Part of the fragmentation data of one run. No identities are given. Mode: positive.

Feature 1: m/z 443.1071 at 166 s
(152.0540 m/z, 999)
(136.0630 m/z, 564)
(232.0806 m/z, 258)
(216.0940 m/z, 214)
(201.1222 m/z, 212)
(267.1080 m/z, 200)
(228.1313 m/z, 195)
(243.0278 m/z, 168)
(271.1812 m/z, 161)
(213.1223 m/z, 159)

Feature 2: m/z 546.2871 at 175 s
(229.0914 m/z, 999)
(328.1640 m/z, 447)
(238.0797 m/z, 405)
(187.0725 m/z, 399)
(254.1093 m/z, 372)
(184.0734 m/z, 363)
(215.1396 m/z, 309)
(230.0741 m/z, 303)
(217.0874 m/z, 282)
(213.0774 m/z, 264)

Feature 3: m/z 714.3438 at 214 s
(714.3428 m/z, 999)
(229.1524 m/z, 448)
(215.1351 m/z, 209)
(712.3668 m/z, 178)
(712.2871 m/z, 173)
(342.0713 m/z, 156)
(452.3324 m/z, 143)
(645.6615 m/z, 140)
(207.0629 m/z, 131)
(447.2523 m/z, 131)

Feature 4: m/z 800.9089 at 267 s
(480.2785 m/z, 999)
(462.2646 m/z, 562)
(481.2771 m/z, 330)
(482.2792 m/z, 273)
(554.2726 m/z, 255)
(498.2893 m/z, 245)
(496.2724 m/z, 243)
(539.2922 m/z, 164)
(516.3055 m/z, 162)
(163.1105 m/z, 146)

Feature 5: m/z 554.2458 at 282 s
(554.2444 m/z, 999)
(536.2356 m/z, 86)
(552.2355 m/z, 53)
(500.2120 m/z, 52)
(537.2402 m/z, 50)
(518.2253 m/z, 48)
(538.2404 m/z, 46)
(263.1473 m/z, 41)
(342.1855 m/z, 41)
(499.2691 m/z, 41)

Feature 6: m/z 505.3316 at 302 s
(505.3309 m/z, 999)
(131.0833 m/z, 153)
(419.4483 m/z, 147)
(370.1479 m/z, 141)
(120.0922 m/z, 135)
(167.0361 m/z, 135)
(115.0500 m/z, 131)
(335.2784 m/z, 129)
(362.1336 m/z, 129)
(199.1509 m/z, 127)

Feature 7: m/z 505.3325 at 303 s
(505.3348 m/z, 999)
(178.0563 m/z, 199)
(375.1744 m/z, 185)
(403.1774 m/z, 180)
(363.1504 m/z, 178)
(161.1413 m/z, 175)
(191.1012 m/z, 152)
(86.0989 m/z, 150)
(234.9884 m/z, 150)
(503.3167 m/z, 150)

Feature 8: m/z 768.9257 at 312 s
(464.2822 m/z, 999)
(522.2848 m/z, 369)
(466.2830 m/z, 223)
(523.2949 m/z, 147)
(136.0755 m/z, 120)
(374.1860 m/z, 120)
(500.3043 m/z, 118)
(205.1140 m/z, 115)
(270.7951 m/z, 113)
(482.2940 m/z, 113)

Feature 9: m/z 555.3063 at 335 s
(555.3099 m/z, 999)
(333.2068 m/z, 429)
(130.0898 m/z, 244)
(85.0278 m/z, 240)
(135.1147 m/z, 191)
(275.1125 m/z, 171)
(201.1643 m/z, 169)
(274.1284 m/z, 153)
(84.0830 m/z, 151)
(86.0576 m/z, 145)

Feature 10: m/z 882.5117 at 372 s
(468.3082 m/z, 999)
(469.3130 m/z, 391)
(437.1948 m/z, 198)
(431.2144 m/z, 183)
(187.1405 m/z, 143)
(184.0748 m/z, 138)
(470.3116 m/z, 123)
(136.0756 m/z, 116)
(186.0869 m/z, 116)
(449.7369 m/z, 109)

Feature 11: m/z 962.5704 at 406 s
(454.2919 m/z, 999)
(313.2728 m/z, 337)
(455.2961 m/z, 266)
(436.2794 m/z, 225)
(393.2402 m/z, 104)
(314.2758 m/z, 56)
(437.2842 m/z, 54)
(518.3186 m/z, 44)
(313.3345 m/z, 41)

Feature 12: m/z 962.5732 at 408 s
(454.2918 m/z, 999)
(518.3176 m/z, 720)
(313.2721 m/z, 523)
(455.2941 m/z, 229)
(496.3396 m/z, 182)
(436.2836 m/z, 175)
(496.3907 m/z, 171)
(313.3372 m/z, 153)
(104.1056 m/z, 148)
(533.8126 m/z, 146)

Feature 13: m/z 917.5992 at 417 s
(480.3068 m/z, 999)
(544.3370 m/z, 988)
(438.3014 m/z, 753)
(481.3077 m/z, 508)
(462.3000 m/z, 273)
(545.3413 m/z, 255)
(339.2902 m/z, 182)
(745.0804 m/z, 182)
(242.1643 m/z, 160)
(284.3292 m/z, 160)

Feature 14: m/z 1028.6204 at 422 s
(544.3373 m/z, 999)
(545.3380 m/z, 238)
(522.3522 m/z, 197)
(104.1051 m/z, 177)
(546.3386 m/z, 158)
(510.3528 m/z, 152)
(485.2663 m/z, 130)
(523.3568 m/z, 100)
(207.1004 m/z, 72)
(484.8597 m/z, 72)

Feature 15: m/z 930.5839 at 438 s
(341.3055 m/z, 999)
(342.3113 m/z, 477)
(482.3226 m/z, 213)
(483.3244 m/z, 180)
(198.0836 m/z, 161)
(893.6432 m/z, 161)
(228.1315 m/z, 146)
(155.0037 m/z, 135)
(345.6548 m/z, 135)
(548.3131 m/z, 133)

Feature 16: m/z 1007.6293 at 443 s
(482.3228 m/z, 999)
(483.3254 m/z, 309)
(341.3036 m/z, 221)
(524.3710 m/z, 216)
(464.3121 m/z, 158)
(465.3138 m/z, 75)
(484.3220 m/z, 72)
(525.3673 m/z, 66)
(526.3045 m/z, 58)
(184.0738 m/z, 53)

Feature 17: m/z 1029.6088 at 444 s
(548.2956 m/z, 999)
(504.3045 m/z, 976)
(505.3123 m/z, 342)
(549.2994 m/z, 284)
(546.3499 m/z, 281)
(482.3187 m/z, 237)
(341.3074 m/z, 209)
(184.0719 m/z, 160)
(461.2686 m/z, 139)
(526.2975 m/z, 130)

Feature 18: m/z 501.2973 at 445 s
(461.2642 m/z, 999)
(443.2539 m/z, 179)
(341.3040 m/z, 139)
(120.9668 m/z, 84)
(462.2731 m/z, 68)
(145.9966 m/z, 66)
(444.2622 m/z, 64)
(195.0055 m/z, 55)
(164.0085 m/z, 54)

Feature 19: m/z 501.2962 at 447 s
(461.2618 m/z, 999)
(443.2499 m/z, 240)
(462.2688 m/z, 140)
(342.3041 m/z, 83)
(327.3434 m/z, 73)
(361.2713 m/z, 72)
(427.1078 m/z, 72)
(341.3013 m/z, 66)
(368.1844 m/z, 66)
(381.2926 m/z, 64)

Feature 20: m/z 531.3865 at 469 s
(531.3875 m/z, 999)
(117.1266 m/z, 155)
(140.0668 m/z, 151)
(91.0540 m/z, 136)
(142.9479 m/z, 126)
(207.2296 m/z, 126)
(319.1888 m/z, 121)
(341.3022 m/z, 121)
(349.2833 m/z, 119)
(487.3019 m/z, 115)

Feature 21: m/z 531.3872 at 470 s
(531.3870 m/z, 999)
(334.0826 m/z, 81)
(248.0964 m/z, 79)
(194.9989 m/z, 76)
(337.2365 m/z, 76)
(425.3854 m/z, 76)
(437.1295 m/z, 76)
(164.9297 m/z, 70)
(320.0591 m/z, 68)
(184.0718 m/z, 66)

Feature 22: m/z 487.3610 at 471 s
(487.3603 m/z, 999)
(98.9832 m/z, 155)
(351.2320 m/z, 130)
(300.2743 m/z, 124)
(313.2602 m/z, 121)
(289.2546 m/z, 119)
(183.0280 m/z, 115)
(485.2627 m/z, 115)
(93.0699 m/z, 113)
(155.0112 m/z, 109)

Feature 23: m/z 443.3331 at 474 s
(443.3367 m/z, 999)
(313.2729 m/z, 165)
(441.3003 m/z, 121)
(91.0519 m/z, 116)
(121.1008 m/z, 103)
(184.0478 m/z, 96)
(316.2718 m/z, 96)
(123.0467 m/z, 92)
(149.0966 m/z, 92)
(125.0681 m/z, 83)

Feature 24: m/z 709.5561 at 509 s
(353.2659 m/z, 999)
(379.2820 m/z, 856)
(354.2682 m/z, 226)
(380.2861 m/z, 225)
(378.3338 m/z, 165)
(377.2606 m/z, 60)
(381.2965 m/z, 55)
(247.0295 m/z, 50)
(378.2628 m/z, 46)
(351.2485 m/z, 45)

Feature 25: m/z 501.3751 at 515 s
(501.3741 m/z, 999)
(459.4081 m/z, 86)
(130.0929 m/z, 82)
(133.1006 m/z, 81)
(137.1280 m/z, 81)
(95.0885 m/z, 77)
(98.0577 m/z, 77)
(444.2018 m/z, 77)
(499.8514 m/z, 77)
(215.9904 m/z, 74)

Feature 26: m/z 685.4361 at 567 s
(685.4349 m/z, 999)
(666.6445 m/z, 71)
(304.3008 m/z, 65)
(105.0726 m/z, 57)
(111.1172 m/z, 57)
(389.3490 m/z, 57)
(155.1103 m/z, 55)
(484.3962 m/z, 55)
(517.0864 m/z, 53)
(148.9948 m/z, 52)

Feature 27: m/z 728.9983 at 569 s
(685.4374 m/z, 999)
(686.4412 m/z, 561)
(687.4451 m/z, 226)
(729.0092 m/z, 165)
(184.0737 m/z, 148)
(176.1414 m/z, 138)
(215.1442 m/z, 123)
(244.1672 m/z, 121)
(233.1722 m/z, 118)
(186.1208 m/z, 116)

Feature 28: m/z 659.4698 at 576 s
(495.2657 m/z, 999)
(659.4705 m/z, 837)
(551.3259 m/z, 481)
(439.2016 m/z, 252)
(607.3847 m/z, 229)
(586.0955 m/z, 133)
(202.1551 m/z, 131)
(207.1200 m/z, 125)
(269.9938 m/z, 122)
(309.1774 m/z, 120)

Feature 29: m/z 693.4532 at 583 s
(693.4507 m/z, 999)
(438.2218 m/z, 196)
(506.3614 m/z, 142)
(610.4832 m/z, 142)
(505.3523 m/z, 129)
(125.0990 m/z, 123)
(690.6040 m/z, 120)
(193.0821 m/z, 118)
(291.9818 m/z, 110)
(184.8898 m/z, 105)

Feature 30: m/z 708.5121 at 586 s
(551.3266 m/z, 999)
(663.4584 m/z, 950)
(607.3890 m/z, 652)
(664.4565 m/z, 626)
(552.3281 m/z, 508)
(184.0739 m/z, 363)
(608.3892 m/z, 324)
(663.5142 m/z, 287)
(495.2701 m/z, 248)
(665.4588 m/z, 225)

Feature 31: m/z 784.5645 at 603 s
(184.0727 m/z, 999)
(186.1230 m/z, 364)
(273.1866 m/z, 275)
(124.0863 m/z, 252)
(782.5549 m/z, 250)
(203.1274 m/z, 161)
(215.1381 m/z, 160)
(781.5532 m/z, 150)
(117.0868 m/z, 145)
(780.5423 m/z, 129)

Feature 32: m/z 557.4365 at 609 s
(557.4367 m/z, 999)
(515.3188 m/z, 181)
(198.9626 m/z, 131)
(347.7934 m/z, 129)
(555.4098 m/z, 123)
(190.8978 m/z, 119)
(293.1684 m/z, 119)
(509.2001 m/z, 119)
(219.0448 m/z, 117)
(347.8231 m/z, 115)

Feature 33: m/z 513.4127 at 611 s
(513.4122 m/z, 999)
(315.1911 m/z, 101)
(90.0041 m/z, 92)
(143.0141 m/z, 92)
(115.0894 m/z, 89)
(310.8302 m/z, 88)
(352.8357 m/z, 86)
(377.0064 m/z, 86)
(165.0945 m/z, 79)
(282.2786 m/z, 79)

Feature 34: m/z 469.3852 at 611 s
(469.3865 m/z, 999)
(467.8145 m/z, 138)
(330.1661 m/z, 136)
(194.1004 m/z, 130)
(112.9972 m/z, 119)
(174.1289 m/z, 113)
(287.1578 m/z, 111)
(272.7977 m/z, 106)
(270.2391 m/z, 100)
(285.8097 m/z, 98)

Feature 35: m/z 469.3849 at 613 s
(469.3860 m/z, 999)
(270.2480 m/z, 123)
(198.9995 m/z, 109)
(417.0294 m/z, 95)
(304.1166 m/z, 91)
(467.4960 m/z, 84)
(185.8949 m/z, 79)
(82.9441 m/z, 78)
(325.3184 m/z, 78)
(413.4325 m/z, 70)

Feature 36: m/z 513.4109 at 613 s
(513.4117 m/z, 999)
(256.2589 m/z, 162)
(475.8367 m/z, 155)
(457.4799 m/z, 153)
(371.3344 m/z, 147)
(205.1225 m/z, 145)
(157.9527 m/z, 139)
(184.8889 m/z, 139)
(408.7853 m/z, 139)
(169.0254 m/z, 132)

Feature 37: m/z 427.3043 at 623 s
(427.3041 m/z, 999)
(425.3624 m/z, 146)
(371.1628 m/z, 121)
(165.0922 m/z, 101)
(311.3075 m/z, 101)
(90.9838 m/z, 92)
(245.8380 m/z, 90)
(310.1581 m/z, 86)
(325.3264 m/z, 86)
(212.1373 m/z, 85)

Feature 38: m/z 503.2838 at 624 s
(503.2844 m/z, 999)
(184.8898 m/z, 172)
(335.1662 m/z, 172)
(96.0233 m/z, 165)
(458.0465 m/z, 154)
(501.3717 m/z, 147)
(341.1942 m/z, 142)
(266.1802 m/z, 140)
(457.2823 m/z, 137)
(458.2760 m/z, 133)

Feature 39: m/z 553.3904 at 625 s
(553.3856 m/z, 999)
(550.6270 m/z, 392)
(551.6266 m/z, 333)
(286.2066 m/z, 169)
(383.1064 m/z, 150)
(533.1020 m/z, 150)
(184.9040 m/z, 143)
(202.0964 m/z, 143)
(551.6992 m/z, 143)
(550.7205 m/z, 136)

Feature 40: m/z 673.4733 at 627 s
(670.4255 m/z, 999)
(157.1243 m/z, 926)
(177.1178 m/z, 583)
(117.0931 m/z, 547)
(101.0967 m/z, 503)
(293.1966 m/z, 467)
(527.0651 m/z, 467)
(90.9799 m/z, 452)
(264.1795 m/z, 452)
(669.9260 m/z, 452)

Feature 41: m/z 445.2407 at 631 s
(445.2396 m/z, 999)
(443.3362 m/z, 183)
(196.0244 m/z, 156)
(213.0122 m/z, 151)
(190.9121 m/z, 133)
(184.8887 m/z, 124)
(211.0468 m/z, 124)
(443.4064 m/z, 124)
(341.1791 m/z, 121)
(201.0689 m/z, 119)

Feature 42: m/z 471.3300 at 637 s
(471.3282 m/z, 999)
(469.3884 m/z, 130)
(107.9632 m/z, 121)
(182.9574 m/z, 115)
(216.9529 m/z, 113)
(158.9664 m/z, 106)
(159.1343 m/z, 106)
(232.8729 m/z, 104)
(257.1001 m/z, 98)
(225.1332 m/z, 96)

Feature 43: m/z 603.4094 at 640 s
(603.4008 m/z, 999)
(227.1236 m/z, 235)
(310.9735 m/z, 209)
(181.9529 m/z, 206)
(132.1003 m/z, 203)
(115.9653 m/z, 200)
(435.2147 m/z, 200)
(135.0016 m/z, 186)
(289.1799 m/z, 186)
(80.9467 m/z, 183)

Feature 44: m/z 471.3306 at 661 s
(471.3268 m/z, 999)
(106.9535 m/z, 183)
(455.3569 m/z, 164)
(233.1854 m/z, 162)
(405.7408 m/z, 155)
(151.0008 m/z, 136)
(171.0136 m/z, 136)
(299.2555 m/z, 136)
(140.9652 m/z, 133)
(266.9199 m/z, 121)

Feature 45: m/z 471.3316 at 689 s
(471.3275 m/z, 999)
(301.9685 m/z, 144)
(165.0933 m/z, 140)
(469.3258 m/z, 135)
(302.0100 m/z, 129)
(186.0195 m/z, 127)
(342.1940 m/z, 127)
(287.1793 m/z, 120)
(134.0245 m/z, 115)
(206.8949 m/z, 113)

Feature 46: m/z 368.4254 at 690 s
(368.4294 m/z, 999)
(324.3234 m/z, 306)
(325.3298 m/z, 104)
(86.0969 m/z, 78)
(184.8883 m/z, 74)
(267.2490 m/z, 73)
(184.1862 m/z, 66)
(109.0694 m/z, 65)
(162.9973 m/z, 62)
(184.2348 m/z, 56)

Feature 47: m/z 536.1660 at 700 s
(299.0602 m/z, 999)
(281.0501 m/z, 279)
(149.0446 m/z, 265)
(344.9754 m/z, 247)
(301.0598 m/z, 225)
(225.0456 m/z, 201)
(415.0358 m/z, 198)
(282.0489 m/z, 195)
(147.0652 m/z, 188)
(282.2797 m/z, 175)

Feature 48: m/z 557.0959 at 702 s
(218.9179 m/z, 999)
(163.0019 m/z, 725)
(226.9543 m/z, 677)
(282.2823 m/z, 644)
(221.9651 m/z, 572)
(331.1679 m/z, 548)
(333.3528 m/z, 540)
(171.0035 m/z, 524)
(215.0337 m/z, 500)
(369.1399 m/z, 491)

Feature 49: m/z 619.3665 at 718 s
(619.3676 m/z, 999)
(158.9569 m/z, 203)
(117.0918 m/z, 175)
(186.1219 m/z, 171)
(476.8560 m/z, 164)
(367.1897 m/z, 155)
(120.9891 m/z, 152)
(272.1508 m/z, 152)
(292.2335 m/z, 138)
(515.3240 m/z, 138)

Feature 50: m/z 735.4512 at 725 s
(226.9517 m/z, 999)
(158.9628 m/z, 950)
(296.9594 m/z, 839)
(157.1021 m/z, 802)
(244.1605 m/z, 777)
(64.9341 m/z, 715)
(221.0063 m/z, 715)
(267.8983 m/z, 715)
(242.9196 m/z, 703)
(483.0844 m/z, 703)

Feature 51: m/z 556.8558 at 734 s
(554.3347 m/z, 999)
(530.4166 m/z, 677)
(420.9456 m/z, 635)
(553.8330 m/z, 635)
(162.0427 m/z, 584)
(89.0593 m/z, 550)
(158.9527 m/z, 550)
(203.1249 m/z, 542)
(244.8428 m/z, 542)
(133.0838 m/z, 525)

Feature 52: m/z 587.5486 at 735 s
(587.5451 m/z, 999)
(216.9183 m/z, 178)
(585.5374 m/z, 158)
(383.0082 m/z, 133)
(171.0367 m/z, 131)
(529.9889 m/z, 129)
(127.0791 m/z, 125)
(134.9970 m/z, 121)
(461.0496 m/z, 119)
(554.3757 m/z, 119)

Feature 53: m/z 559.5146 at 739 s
(559.5117 m/z, 999)
(218.9250 m/z, 264)
(355.8732 m/z, 161)
(190.9198 m/z, 154)
(146.9438 m/z, 151)
(203.1228 m/z, 146)
(184.8902 m/z, 144)
(466.6874 m/z, 144)
(390.9340 m/z, 139)
(158.9645 m/z, 135)

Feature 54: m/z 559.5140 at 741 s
(559.5147 m/z, 999)
(515.3185 m/z, 271)
(216.9194 m/z, 264)
(439.2000 m/z, 193)
(252.9691 m/z, 179)
(149.0210 m/z, 161)
(173.0389 m/z, 157)
(298.9796 m/z, 150)
(176.0433 m/z, 141)
(218.9163 m/z, 141)

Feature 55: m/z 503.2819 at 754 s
(503.2857 m/z, 999)
(457.2748 m/z, 201)
(501.3802 m/z, 164)
(247.0833 m/z, 144)
(176.0659 m/z, 140)
(170.9620 m/z, 134)
(243.9406 m/z, 130)
(416.2395 m/z, 126)
(135.0006 m/z, 124)
(165.0311 m/z, 122)

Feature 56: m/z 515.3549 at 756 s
(515.3542 m/z, 999)
(513.4045 m/z, 236)
(118.1225 m/z, 126)
(284.2661 m/z, 126)
(163.0526 m/z, 124)
(245.1152 m/z, 124)
(336.8094 m/z, 122)
(180.9036 m/z, 118)
(163.0094 m/z, 116)
(311.1494 m/z, 116)

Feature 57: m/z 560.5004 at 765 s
(560.5066 m/z, 999)
(158.9620 m/z, 269)
(333.1741 m/z, 229)
(216.9261 m/z, 216)
(160.0079 m/z, 206)
(491.2092 m/z, 206)
(337.9772 m/z, 203)
(220.1439 m/z, 200)
(97.8688 m/z, 193)
(135.0010 m/z, 193)

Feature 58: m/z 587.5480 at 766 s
(587.5454 m/z, 999)
(90.9774 m/z, 242)
(59.0492 m/z, 172)
(233.0273 m/z, 144)
(282.7092 m/z, 140)
(304.0091 m/z, 140)
(420.8784 m/z, 136)
(299.1348 m/z, 134)
(585.4851 m/z, 129)
(190.9695 m/z, 125)

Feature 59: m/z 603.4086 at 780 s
(537.3954 m/z, 999)
(603.4003 m/z, 652)
(538.3999 m/z, 395)
(562.0552 m/z, 173)
(559.5179 m/z, 148)
(539.3942 m/z, 143)
(244.0548 m/z, 141)
(143.0165 m/z, 139)
(185.1606 m/z, 134)
(247.1108 m/z, 132)

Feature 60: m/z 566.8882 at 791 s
(226.9512 m/z, 999)
(158.9634 m/z, 244)
(496.2893 m/z, 130)
(90.9786 m/z, 128)
(162.8418 m/z, 114)
(203.0808 m/z, 111)
(176.0543 m/z, 105)
(298.0222 m/z, 104)
(234.9950 m/z, 95)
(428.2391 m/z, 95)

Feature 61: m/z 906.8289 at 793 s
(362.9272 m/z, 999)
(430.9133 m/z, 993)
(226.9511 m/z, 769)
(498.9053 m/z, 469)
(431.9108 m/z, 380)
(566.8885 m/z, 248)
(634.8762 m/z, 228)
(432.9259 m/z, 202)
(337.2724 m/z, 200)
(158.9611 m/z, 195)

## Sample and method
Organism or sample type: Mus musculus
Acquired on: maXis
Preparation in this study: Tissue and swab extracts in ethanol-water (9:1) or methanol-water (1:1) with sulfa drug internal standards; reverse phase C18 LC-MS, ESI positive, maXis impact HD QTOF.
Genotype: germ free
Method: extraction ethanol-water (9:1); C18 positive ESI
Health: healthy
Extract: ethanol-water (9:1)
Sex: female
Data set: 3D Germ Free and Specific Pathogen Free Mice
